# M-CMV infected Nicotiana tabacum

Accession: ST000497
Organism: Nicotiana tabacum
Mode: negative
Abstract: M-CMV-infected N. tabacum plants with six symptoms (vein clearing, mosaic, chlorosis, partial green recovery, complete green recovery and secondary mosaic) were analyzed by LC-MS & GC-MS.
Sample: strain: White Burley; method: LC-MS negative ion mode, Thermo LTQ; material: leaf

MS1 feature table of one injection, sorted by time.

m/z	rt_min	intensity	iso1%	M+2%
592.7	5.56	1.0e4	-	-
409.4	5.56	8.4e3	-	-
780.2	5.56	6.2e3	51	-
286.6	5.57	1.2e5	20	-
285.5	5.57	2.6e4	-	-
301.3	5.57	1.3e4	32	-
489.4	5.57	6.5e3	-	-
834.6	5.57	1.7e4	-	-
662.8	5.57	1.0e4	-	-
831.1	5.57	8.3e3	-	-
506.7	5.57	7.2e3	-	-
908.2	5.58	1.7e4	-	-
534.9	5.58	1.3e5	24	6
106.8	5.58	1.9e4	-	-
805.3	5.58	1.6e4	-	-
396.5	5.58	1.2e4	-	-
659.0	5.58	9.6e3	-	-
844.7	5.58	7.2e3	-	-
255.3	5.59	1.3e6	17	2
473.5	5.59	4.1e5	27	6
534.2	5.59	4.4e4	-	-
894.3	5.59	1.0e4	52	-
94.9	5.59	9.4e3	-	-
513.4	5.59	8.6e3	-	-
803.8	5.59	8.5e3	-	-
876.7	5.59	8.3e3	38	-
587.6	5.59	6.4e3	-	-
907.8	5.60	1.4e4	-	-
841.6	5.60	7.4e3	-	-
495.5	5.61	1.1e4	33	-
909.2	5.61	9.7e3	34	-
392.9	5.61	9.4e3	-	-
619.9	5.61	8.6e3	-	-
353.2	5.61	7.7e3	-	-
804.4	5.62	8.7e3	-	-
709.5	5.62	6.8e3	-	-
844.1	5.63	1.1e4	-	-
677.0	5.63	8.5e3	58	-
835.5	5.63	8.5e3	-	-
281.3	5.63	5.3e5	19	-
